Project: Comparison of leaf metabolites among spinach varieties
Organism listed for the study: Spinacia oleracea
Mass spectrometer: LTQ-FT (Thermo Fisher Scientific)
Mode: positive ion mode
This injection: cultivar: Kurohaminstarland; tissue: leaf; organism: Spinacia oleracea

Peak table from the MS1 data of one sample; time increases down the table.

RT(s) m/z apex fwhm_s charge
1679 1069.209 4.3e5 11 1
1679 380.032 6.6e4 22 -
1681 267.555 6.2e4 7 -
1685 809.395 2.5e5 20 1
1688 988.474 1.5e5 18 1
1690 971.448 3.6e5 22 1
1692 235.181 1.2e5 16 -
1709 724.287 6.8e4 10 -
1709 1426.645 6.0e4 9 1
1711 378.035 2.0e5 34 1
1711 1409.618 1.7e5 12 1
1719 1307.587 3.5e5 10 1
1719 1308.089 1.2e5 10 2
1719 1324.614 6.3e4 10 1
1721 781.436 7.0e4 7 1
1726 1076.562 9.0e4 10 1
1726 1059.536 7.2e4 10 -
1726 897.484 7.0e4 10 -
1735 378.035 2.1e5 35 -
1737 235.180 1.4e5 31 -
1737 317.065 1.1e5 9 -
1739 807.379 1.1e5 17 1
1739 969.431 8.5e4 15 1
1739 986.458 8.3e4 19 1
1757 347.076 1.2e5 7 1
1759 669.144 1.7e5 10 1
1759 347.076 9.6e4 15 1
1763 378.035 1.8e5 9 -
1763 809.395 1.4e5 15 -
1763 971.447 6.0e4 15 1
1765 988.474 7.7e4 15 1
1776 378.035 1.9e5 13 -
1776 649.394 1.6e5 11 1
1776 1145.535 7.2e4 9 1
1778 699.155 6.7e5 10 1
1787 944.521 9.8e4 10 1
1789 439.357 1.3e5 8 -
1789 1155.841 7.0e4 13 3
1789 765.441 5.9e4 10 1
1796 1277.576 1.7e5 10 1
1796 1294.603 5.8e4 10 1
1805 932.493 6.2e4 25 -
1807 932.350 5.7e4 28 -
1819 683.160 1.0e5 12 1
1824 955.452 6.2e4 20 1
1826 793.400 1.7e5 24 1
1826 439.357 1.5e5 22 1
1826 972.479 1.4e5 24 1
1830 378.035 2.0e5 54 -
1839 713.170 5.3e5 9 1
1849 376.038 2.8e5 176 1
1849 235.180 1.5e5 123 -
1854 645.291 1.1e5 11 -
1860 683.160 1.4e5 10 1
1862 807.790 7.8e4 40 2
1864 969.346 7.4e4 36 -
1866 807.957 1.0e5 45 2
1866 969.547 7.6e4 40 -
1868 811.417 6.9e4 857 -
1868 380.032 6.5e4 154 -
1868 969.146 6.0e4 38 -
1868 540.946 5.8e4 279 -
1870 810.916 1.4e5 915 -
1870 808.124 1.2e5 35 -
1876 731.291 2.5e5 10 1
1880 378.035 2.2e5 9 1
1887 376.038 2.7e5 25 -
1889 844.307 5.6e4 44 -
1892 378.035 2.0e5 18 -
1907 378.035 1.9e5 11 -
1914 667.128 1.1e5 11 1
1931 376.038 2.9e5 36 -
1935 697.139 5.9e5 10 1
1943 380.032 6.8e4 47 1
1945 215.164 1.4e5 8 -
1969 993.354 6.8e4 54 -
1974 992.753 6.8e4 52 1
1976 316.284 1.5e5 6 -
1976 992.954 9.8e4 58 1
1978 681.144 5.9e4 11 1
1980 697.139 5.7e4 13 1
1987 993.154 1.0e5 56 -
1989 376.038 2.5e5 19 1
2001 711.154 3.9e5 12 1
2001 380.032 6.6e4 98 -
2018 810.414 1.8e5 953 -
2020 378.035 2.0e5 29 -
2024 681.144 2.5e5 10 1
2065 378.035 1.9e5 31 -
2067 235.180 1.6e5 215 1
2080 376.038 2.9e5 151 1
2105 380.032 6.1e4 27 1
2114 617.419 5.7e4 14 -
2130 378.035 2.4e5 94 1
2130 235.180 1.7e5 105 1
2142 809.395 1.1e5 17 -
2142 826.421 6.1e4 21 1
2144 823.374 5.9e4 19 1
2153 617.419 6.4e4 13 1
2153 380.032 6.0e4 25 -
